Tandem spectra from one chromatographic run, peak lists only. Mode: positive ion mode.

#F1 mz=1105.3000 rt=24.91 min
464.685 (25), 465.520 (29), 466.470 (23), 759.364 (26), 760.422 (100), 989.262 (35), 1056.240 (18), 1069.567 (22), 1074.831 (27), 1087.693 (17)

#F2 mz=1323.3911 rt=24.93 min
149.045 (3), 163.060 (5), 207.069 (8), 221.084 (3), 223.064 (7), 237.079 (100), 238.080 (21), 239.076 (10), 281.052 (3), 311.097 (4)

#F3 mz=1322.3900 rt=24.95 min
829.139 (4), 977.194 (3), 1051.213 (13), 1272.679 (39), 1273.292 (100), 1274.009 (2)

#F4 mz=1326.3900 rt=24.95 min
207.070 (9), 209.064 (5), 221.083 (5), 223.063 (7), 237.079 (100), 238.079 (31), 239.075 (25), 240.079 (4), 311.097 (4), 788.852 (4)

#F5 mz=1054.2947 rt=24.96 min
147.066 (32), 149.045 (59), 221.084 (88), 225.043 (48), 281.051 (100), 299.061 (44), 341.017 (59), 355.069 (92), 356.070 (43), 359.027 (36)

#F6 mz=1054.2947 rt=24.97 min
147.065 (28), 149.045 (47), 221.084 (95), 225.043 (42), 281.051 (91), 299.061 (43), 341.017 (70), 355.069 (100), 359.028 (33), 415.036 (36)

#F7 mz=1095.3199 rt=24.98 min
400.173 (47), 577.278 (39), 787.673 (76), 788.446 (37), 836.782 (62), 979.140 (48), 981.644 (32), 1015.681 (60), 1060.798 (38), 1088.532 (100)

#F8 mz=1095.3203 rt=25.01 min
751.457 (100), 768.708 (63), 787.425 (51), 790.082 (65), 813.594 (48), 860.419 (43), 978.539 (79), 1059.595 (45), 1061.057 (73), 1075.759 (57)

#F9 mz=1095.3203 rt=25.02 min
785.386 (43), 787.870 (27), 788.813 (25), 921.867 (32), 1010.287 (34), 1039.773 (29), 1059.695 (33), 1074.902 (21), 1075.986 (100), 1077.774 (28)

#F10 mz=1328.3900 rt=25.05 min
237.079 (100), 238.079 (28), 239.075 (36), 343.329 (17), 614.704 (18), 652.419 (19), 653.759 (19), 1159.444 (17), 1239.774 (24), 1326.671 (20)

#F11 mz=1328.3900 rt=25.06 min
983.132 (2), 1055.230 (2), 1056.190 (2), 1057.119 (3), 1277.104 (2), 1278.360 (30), 1279.142 (100)

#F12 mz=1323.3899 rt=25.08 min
207.069 (6), 223.063 (8), 237.079 (100), 238.080 (21), 239.077 (11), 383.419 (5), 441.185 (5), 461.171 (5), 632.369 (5), 806.154 (5)

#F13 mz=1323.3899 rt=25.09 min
113.030 (4), 207.069 (7), 223.061 (10), 237.079 (100), 238.081 (19), 569.032 (4), 588.178 (4), 655.640 (4), 1037.379 (4), 1069.843 (4)

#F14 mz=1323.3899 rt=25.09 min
672.541 (15), 673.543 (19), 978.188 (2), 1051.337 (2), 1052.144 (6), 1273.116 (10), 1274.106 (100)

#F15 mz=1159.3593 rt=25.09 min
237.034 (100), 238.120 (37), 311.061 (40), 355.055 (20), 371.103 (20), 373.131 (18), 385.130 (18), 429.121 (18), 608.134 (18), 831.026 (20)

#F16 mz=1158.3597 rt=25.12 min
237.225 (100), 238.184 (33), 311.157 (65), 355.110 (19), 372.173 (20), 386.104 (15), 429.013 (26), 460.210 (15), 607.480 (15), 829.184 (16)

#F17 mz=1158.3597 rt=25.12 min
236.968 (100), 280.945 (15), 311.004 (35), 341.011 (33), 355.059 (54), 371.044 (22), 445.142 (22), 459.037 (16), 519.158 (15), 607.098 (14)

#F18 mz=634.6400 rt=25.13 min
252.268 (10), 253.272 (11), 264.269 (76), 265.272 (100), 266.274 (27), 282.279 (18), 283.282 (23), 284.285 (6), 368.389 (6), 616.635 (11)

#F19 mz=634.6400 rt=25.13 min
264.252 (38), 265.235 (54), 266.229 (22), 282.227 (5), 283.253 (6), 369.390 (4), 603.729 (3), 604.607 (15), 615.782 (19), 616.605 (100)

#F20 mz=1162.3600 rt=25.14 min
188.812 (5), 207.069 (10), 221.084 (6), 223.064 (6), 237.079 (100), 238.080 (28), 239.075 (31), 274.321 (4), 448.086 (4), 1093.860 (5)

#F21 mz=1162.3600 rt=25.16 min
237.195 (100), 238.265 (42), 239.069 (67), 240.138 (27), 311.063 (39), 370.952 (38), 372.317 (25), 1130.281 (41), 1143.658 (32), 1144.753 (34)

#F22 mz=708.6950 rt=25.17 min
341.301 (9), 582.334 (12), 610.600 (6), 632.685 (74), 648.584 (8), 650.605 (100), 663.303 (8), 673.484 (7), 690.540 (37), 691.641 (14)

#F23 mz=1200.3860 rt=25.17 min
740.909 (12), 891.526 (12), 1111.913 (9), 1113.039 (18), 1148.822 (13), 1150.838 (21), 1163.157 (12), 1182.852 (78), 1183.783 (100), 1187.443 (23)

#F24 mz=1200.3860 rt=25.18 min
576.681 (10), 999.536 (18), 1084.350 (16), 1148.913 (19), 1151.818 (11), 1165.143 (16), 1169.413 (17), 1176.537 (14), 1181.979 (20), 1182.989 (100)

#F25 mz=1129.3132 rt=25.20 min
147.066 (30), 149.045 (61), 207.032 (29), 221.084 (100), 225.043 (49), 281.051 (79), 299.061 (39), 341.017 (73), 355.069 (68), 359.028 (36)

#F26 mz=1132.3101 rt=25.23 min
149.045 (66), 221.084 (100), 225.043 (44), 281.051 (68), 282.051 (35), 283.048 (37), 341.017 (54), 343.015 (44), 355.069 (56), 357.068 (49)

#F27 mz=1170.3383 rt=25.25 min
782.673 (43), 1085.875 (100), 1110.243 (23), 1111.991 (61), 1116.793 (47), 1118.520 (39), 1126.574 (22), 1151.782 (77)

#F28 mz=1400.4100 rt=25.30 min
163.059 (5), 207.069 (5), 223.063 (8), 237.079 (100), 238.079 (30), 239.075 (25), 240.074 (5), 311.096 (6), 902.931 (4), 1106.051 (3)

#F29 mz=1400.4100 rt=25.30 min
1127.452 (2), 1128.389 (4), 1129.140 (7), 1349.336 (2), 1350.274 (17), 1351.173 (100)

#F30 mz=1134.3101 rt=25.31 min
343.037 (42), 355.018 (58), 355.996 (53), 357.013 (100), 358.011 (49), 429.027 (44), 430.038 (57), 431.022 (96), 432.023 (74), 433.012 (59)

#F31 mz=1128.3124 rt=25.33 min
147.065 (32), 149.045 (62), 221.084 (100), 225.042 (47), 281.051 (88), 299.061 (36), 341.017 (79), 355.069 (77), 356.070 (35), 359.028 (35)

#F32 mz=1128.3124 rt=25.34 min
147.065 (30), 149.045 (54), 221.084 (100), 225.042 (48), 281.051 (88), 285.009 (32), 299.061 (44), 341.017 (90), 355.069 (85), 359.028 (49)

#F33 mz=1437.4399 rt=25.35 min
784.421 (32), 866.503 (75), 1052.950 (37), 1201.085 (27), 1321.476 (34), 1348.722 (32), 1356.262 (36), 1390.795 (57), 1391.817 (68), 1419.930 (100)

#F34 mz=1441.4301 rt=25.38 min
354.918 (98), 429.112 (49), 1337.187 (49), 1352.937 (100), 1355.316 (100), 1381.250 (50), 1381.904 (55), 1382.633 (69), 1392.988 (64), 1399.319 (93)

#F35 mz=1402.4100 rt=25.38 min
139.138 (13), 195.039 (12), 237.080 (100), 238.077 (42), 239.076 (44), 337.921 (12), 417.160 (14), 925.860 (13), 1347.444 (14), 1392.606 (12)

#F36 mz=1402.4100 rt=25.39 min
1055.190 (2), 1128.727 (2), 1129.435 (3), 1130.268 (3), 1131.181 (3), 1205.303 (2), 1352.071 (13), 1353.140 (100)

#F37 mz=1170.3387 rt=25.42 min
282.926 (43), 820.517 (39), 1000.633 (45), 1111.589 (100), 1112.867 (28), 1116.429 (39), 1128.450 (40), 1144.352 (48), 1148.445 (81), 1158.608 (66)

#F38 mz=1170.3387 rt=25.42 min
747.592 (22), 802.525 (37), 885.770 (28), 1054.609 (20), 1067.676 (76), 1091.697 (25), 1110.893 (22), 1120.776 (22), 1122.152 (22), 1153.028 (100)

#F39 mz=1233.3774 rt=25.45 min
311.022 (100), 311.984 (51), 355.047 (66), 355.988 (50), 370.918 (66), 385.038 (59), 459.212 (65), 533.021 (50), 1127.161 (48), 1202.126 (51)

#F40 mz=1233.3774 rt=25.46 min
281.090 (53), 311.149 (100), 312.210 (59), 341.092 (39), 372.155 (53), 429.137 (48), 445.203 (48), 904.285 (48), 1052.343 (45), 1200.375 (39)

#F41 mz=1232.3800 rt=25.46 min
280.967 (37), 310.965 (100), 355.074 (71), 371.117 (43), 429.054 (60), 445.021 (39), 533.019 (36), 607.053 (47), 903.020 (45), 1051.062 (64)

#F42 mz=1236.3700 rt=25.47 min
163.059 (6), 221.084 (7), 223.063 (8), 237.079 (100), 238.080 (29), 239.075 (24), 261.897 (6), 344.770 (6), 754.224 (6), 1108.517 (6)

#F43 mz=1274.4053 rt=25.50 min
431.154 (26), 1142.010 (22), 1156.142 (26), 1162.902 (21), 1214.557 (36), 1221.898 (25), 1239.101 (35), 1239.854 (100), 1256.876 (52), 1258.070 (28)

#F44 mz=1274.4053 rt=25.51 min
308.772 (32), 1156.908 (48), 1189.553 (58), 1213.702 (36), 1228.162 (43), 1228.905 (50), 1237.780 (54), 1255.810 (37), 1256.949 (100), 1257.936 (63)

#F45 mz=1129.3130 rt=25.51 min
147.065 (43), 149.045 (62), 221.084 (100), 225.042 (44), 281.051 (82), 285.010 (32), 299.061 (39), 341.018 (83), 355.069 (77), 356.070 (36)

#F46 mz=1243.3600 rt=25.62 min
295.115 (12), 799.058 (9), 1183.068 (25), 1199.516 (10), 1207.044 (9), 1225.220 (100), 1225.852 (19), 1233.392 (17), 1234.699 (20)

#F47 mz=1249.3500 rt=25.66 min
326.956 (48), 355.117 (19), 996.994 (24), 1189.371 (31), 1190.799 (14), 1200.202 (100), 1211.296 (17), 1222.590 (12), 1230.949 (25), 1231.846 (28)

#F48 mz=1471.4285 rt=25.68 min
829.255 (3), 979.326 (3), 1200.143 (2), 1201.209 (13), 1261.213 (2), 1409.189 (4), 1417.309 (3), 1421.540 (6), 1422.631 (31), 1423.259 (100)

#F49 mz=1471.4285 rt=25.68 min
1093.724 (3), 1199.439 (7), 1200.275 (6), 1274.055 (3), 1399.260 (3), 1420.223 (2), 1421.716 (27), 1422.384 (100), 1437.903 (2), 1452.944 (4)

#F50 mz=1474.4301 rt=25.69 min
977.198 (7), 1127.688 (6), 1129.267 (5), 1131.919 (7), 1175.922 (12), 1189.957 (4), 1414.478 (5), 1415.082 (8), 1416.808 (7), 1425.010 (100)

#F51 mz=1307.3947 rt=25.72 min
163.059 (4), 207.068 (7), 221.084 (6), 223.064 (8), 225.043 (3), 237.079 (100), 238.079 (18), 239.075 (10), 281.051 (3), 311.098 (5)

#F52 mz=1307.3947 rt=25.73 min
281.076 (52), 311.057 (100), 355.017 (67), 385.127 (44), 429.102 (45), 683.178 (46), 904.904 (58), 1053.320 (48), 1127.262 (50), 1201.241 (48)

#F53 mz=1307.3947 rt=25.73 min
311.092 (100), 312.098 (45), 355.090 (95), 385.124 (49), 429.136 (71), 503.202 (40), 681.242 (43), 978.300 (38), 1052.308 (43), 1126.379 (43)

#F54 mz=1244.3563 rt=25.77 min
898.585 (40), 1102.996 (26), 1184.621 (23), 1186.496 (52), 1187.635 (45), 1189.635 (39), 1210.481 (57), 1222.286 (27), 1226.978 (100), 1227.725 (45)

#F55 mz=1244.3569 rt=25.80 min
755.529 (11), 963.732 (7), 993.767 (15), 1112.097 (11), 1183.847 (9), 1185.181 (9), 1189.360 (10), 1225.946 (100), 1226.971 (83), 1227.772 (21)

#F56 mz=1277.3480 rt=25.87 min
147.065 (31), 149.045 (55), 207.032 (38), 221.084 (100), 225.042 (50), 281.051 (95), 299.061 (43), 341.017 (68), 355.069 (60), 359.028 (33)

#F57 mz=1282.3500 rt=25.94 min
281.097 (56), 283.056 (34), 342.991 (36), 355.054 (47), 356.077 (60), 357.104 (100), 358.026 (53), 430.118 (38), 431.078 (84), 431.992 (50)

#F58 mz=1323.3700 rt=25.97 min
977.250 (25), 1043.018 (49), 1206.687 (34), 1263.328 (100), 1273.614 (65), 1274.256 (67), 1280.952 (63), 1281.937 (25), 1288.117 (74), 1294.798 (38)

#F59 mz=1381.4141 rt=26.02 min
311.057 (68), 355.091 (100), 356.204 (48), 431.049 (41), 459.163 (41), 905.184 (42), 979.202 (59), 1127.181 (81), 1274.902 (53), 1322.343 (41)

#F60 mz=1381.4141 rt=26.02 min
311.124 (90), 355.183 (100), 445.031 (62), 459.179 (97), 829.135 (62), 978.375 (56), 1052.149 (98), 1126.306 (64), 1199.933 (84), 1274.395 (77)

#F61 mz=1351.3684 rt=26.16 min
147.065 (37), 149.045 (66), 207.032 (37), 221.084 (100), 225.043 (62), 281.051 (98), 299.061 (48), 341.017 (72), 355.069 (54), 359.029 (35)

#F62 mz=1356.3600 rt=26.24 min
149.045 (100), 207.029 (48), 221.085 (98), 222.084 (55), 223.084 (53), 225.042 (76), 281.053 (61), 282.052 (60), 283.047 (60), 343.015 (60)

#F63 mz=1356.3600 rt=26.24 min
341.035 (66), 343.119 (42), 355.135 (72), 356.057 (73), 357.082 (100), 358.179 (57), 429.088 (71), 430.107 (73), 431.079 (59), 432.081 (82)

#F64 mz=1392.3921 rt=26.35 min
1351.486 (37), 1368.307 (100), 1376.137 (29), 1381.435 (34)

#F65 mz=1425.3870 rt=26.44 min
149.045 (79), 207.032 (49), 221.084 (96), 225.043 (70), 281.051 (100), 285.009 (40), 299.061 (49), 341.017 (83), 355.069 (62), 359.027 (43)

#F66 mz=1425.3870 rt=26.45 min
147.066 (37), 149.045 (57), 207.033 (34), 221.084 (100), 225.042 (58), 281.051 (100), 299.061 (46), 341.018 (78), 355.070 (58), 359.028 (32)

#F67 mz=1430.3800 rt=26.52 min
147.066 (46), 149.045 (80), 221.084 (100), 223.081 (47), 225.042 (53), 281.050 (51), 299.059 (44), 341.015 (38), 343.018 (45), 355.068 (41)

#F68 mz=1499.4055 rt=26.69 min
325.015 (25), 341.008 (38), 342.086 (12), 355.018 (100), 355.955 (26), 414.978 (14), 429.220 (54), 430.097 (59), 503.123 (33), 504.036 (33)

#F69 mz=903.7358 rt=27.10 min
599.481 (7), 601.514 (9), 603.514 (3), 621.489 (73), 622.576 (7), 623.477 (100), 624.418 (7), 625.462 (9), 885.745 (7), 886.799 (3)

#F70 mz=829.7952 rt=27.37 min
95.085 (7), 97.101 (2), 109.101 (4), 123.117 (3), 135.117 (3), 225.221 (10), 272.296 (8), 299.257 (2), 523.471 (46), 570.546 (100)

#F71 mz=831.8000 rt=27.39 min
523.429 (11), 524.405 (37), 525.391 (33), 570.525 (23), 571.491 (87), 572.457 (100), 814.673 (9)

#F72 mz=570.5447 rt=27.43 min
123.035 (7), 135.022 (11), 149.075 (8), 225.157 (49), 254.274 (22), 271.292 (11), 272.250 (100), 299.238 (19), 328.287 (16), 496.506 (9)

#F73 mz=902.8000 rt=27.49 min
601.527 (28), 602.502 (88), 603.483 (100), 604.481 (40), 605.492 (37), 867.713 (8), 884.878 (11), 885.726 (76)

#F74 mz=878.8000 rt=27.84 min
577.691 (41), 578.565 (100), 579.410 (54), 603.607 (21), 604.565 (60), 605.467 (31), 860.704 (9), 861.710 (12)

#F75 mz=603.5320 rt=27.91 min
135.041 (10), 149.130 (9), 151.073 (5), 163.091 (6), 247.215 (23), 265.261 (100), 321.306 (17), 339.306 (28), 529.488 (14), 603.541 (62)

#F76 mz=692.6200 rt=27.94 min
150.018 (3), 244.291 (4), 288.289 (5), 323.358 (5), 369.356 (52), 370.352 (100), 371.406 (44), 675.035 (7), 675.655 (21), 692.618 (13)

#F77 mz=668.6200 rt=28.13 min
201.005 (3), 369.310 (53), 370.320 (100), 371.283 (78), 651.597 (13)

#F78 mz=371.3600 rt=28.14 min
162.042 (43), 216.114 (51), 230.125 (41), 243.117 (40), 244.169 (100), 258.158 (57), 259.180 (45), 260.197 (72), 274.191 (47), 288.211 (39)

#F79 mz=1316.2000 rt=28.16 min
723.452 (8), 976.031 (16), 1184.017 (11), 1225.967 (8), 1262.386 (21), 1267.006 (8), 1267.795 (8), 1297.997 (100), 1298.965 (66), 1299.811 (25)

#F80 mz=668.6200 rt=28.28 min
244.141 (2), 283.300 (3), 369.289 (32), 370.269 (100), 371.342 (72), 591.352 (2), 650.889 (2), 651.560 (4)

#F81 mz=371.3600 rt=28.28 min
149.167 (53), 161.092 (56), 162.067 (59), 244.197 (100), 245.188 (60), 258.214 (69), 259.214 (52), 260.214 (61), 261.305 (56), 288.285 (59)

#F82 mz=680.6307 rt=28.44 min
369.235 (16), 383.264 (100), 619.461 (3), 635.208 (2), 662.587 (8), 663.553 (13), 664.355 (2)

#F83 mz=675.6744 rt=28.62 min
101.078 (15), 234.230 (15), 305.244 (74), 306.248 (100), 307.251 (26), 354.231 (15), 370.354 (28), 371.358 (24), 468.826 (15), 495.220 (15)

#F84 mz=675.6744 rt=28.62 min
305.244 (75), 306.213 (100), 307.262 (39), 369.282 (55), 370.225 (4), 371.309 (9), 619.365 (4)

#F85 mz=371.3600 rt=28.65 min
161.089 (42), 162.105 (44), 216.164 (48), 230.177 (42), 243.207 (47), 244.188 (100), 258.211 (72), 260.204 (69), 274.226 (54), 288.269 (49)

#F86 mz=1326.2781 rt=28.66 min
674.892 (26), 1242.314 (24), 1267.196 (43), 1268.759 (30), 1279.949 (100), 1284.321 (24), 1296.898 (61), 1298.882 (30)

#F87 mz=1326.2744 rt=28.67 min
673.569 (51), 1265.930 (46), 1267.987 (50), 1269.866 (59), 1282.099 (21), 1295.057 (19), 1295.896 (100), 1308.014 (29), 1308.841 (54)

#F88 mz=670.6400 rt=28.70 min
112.100 (9), 126.903 (11), 159.820 (10), 166.931 (10), 198.190 (11), 201.903 (11), 303.229 (100), 384.186 (11), 503.356 (9), 505.302 (15)

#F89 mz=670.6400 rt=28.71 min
285.325 (2), 301.324 (2), 303.259 (100), 369.417 (9), 371.335 (24), 427.407 (2), 555.367 (2), 652.790 (3), 653.721 (2)

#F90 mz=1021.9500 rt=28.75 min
369.341 (92), 370.342 (100), 371.324 (33), 650.564 (21), 651.590 (30), 652.603 (43), 653.585 (32), 691.584 (21), 738.714 (43), 739.673 (42)

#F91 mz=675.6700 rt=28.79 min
235.216 (2), 305.287 (74), 306.240 (100), 307.207 (46), 369.312 (9), 370.405 (5), 371.364 (5), 619.280 (5), 658.555 (3)

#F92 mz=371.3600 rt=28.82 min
149.106 (54), 161.116 (49), 162.137 (80), 190.174 (51), 234.263 (55), 244.248 (100), 245.256 (68), 258.268 (62), 259.263 (59), 260.287 (54)

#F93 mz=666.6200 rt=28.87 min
302.225 (6), 311.313 (7), 369.222 (100), 415.023 (5), 554.228 (5), 609.375 (11), 610.334 (56), 631.557 (23), 648.403 (24), 649.452 (27)

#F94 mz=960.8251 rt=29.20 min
575.401 (11), 577.441 (7), 603.418 (50), 605.443 (5), 659.504 (10), 661.504 (94), 663.501 (11), 687.533 (14), 925.623 (36), 943.652 (100)

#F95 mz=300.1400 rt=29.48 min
114.093 (19), 155.085 (9), 240.111 (41), 242.296 (14), 243.107 (11), 245.254 (21), 259.306 (23), 282.323 (100), 283.182 (25)

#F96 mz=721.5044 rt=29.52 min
352.348 (33), 397.400 (36), 469.109 (31), 597.504 (100), 636.584 (75), 639.254 (67), 661.418 (45), 663.279 (35), 702.665 (49), 703.584 (52)

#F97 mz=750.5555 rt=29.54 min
390.287 (6), 453.137 (5), 607.306 (14), 626.387 (19), 663.413 (100), 665.314 (6), 692.544 (12), 693.374 (4), 715.464 (8), 732.818 (10)

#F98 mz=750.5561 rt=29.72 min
303.203 (59), 304.305 (14), 390.330 (5), 607.463 (19), 626.470 (30), 663.376 (100), 664.992 (6), 692.448 (7), 732.630 (8), 733.403 (5)

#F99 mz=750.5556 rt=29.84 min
390.216 (5), 607.434 (11), 626.651 (16), 634.012 (4), 663.368 (100), 664.336 (4), 665.302 (4), 692.528 (4), 714.402 (3), 732.608 (5)

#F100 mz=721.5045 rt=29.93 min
184.073 (100), 353.245 (87), 367.041 (79), 367.744 (74), 409.804 (83), 468.996 (78), 473.265 (89), 507.012 (84), 635.329 (82), 708.511 (69)

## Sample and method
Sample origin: Homo sapiens
MS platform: LTQ Velos ETD
Method: LC-MS/MS lipidomics positive mode
Clinical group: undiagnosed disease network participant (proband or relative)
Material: blood plasma
Data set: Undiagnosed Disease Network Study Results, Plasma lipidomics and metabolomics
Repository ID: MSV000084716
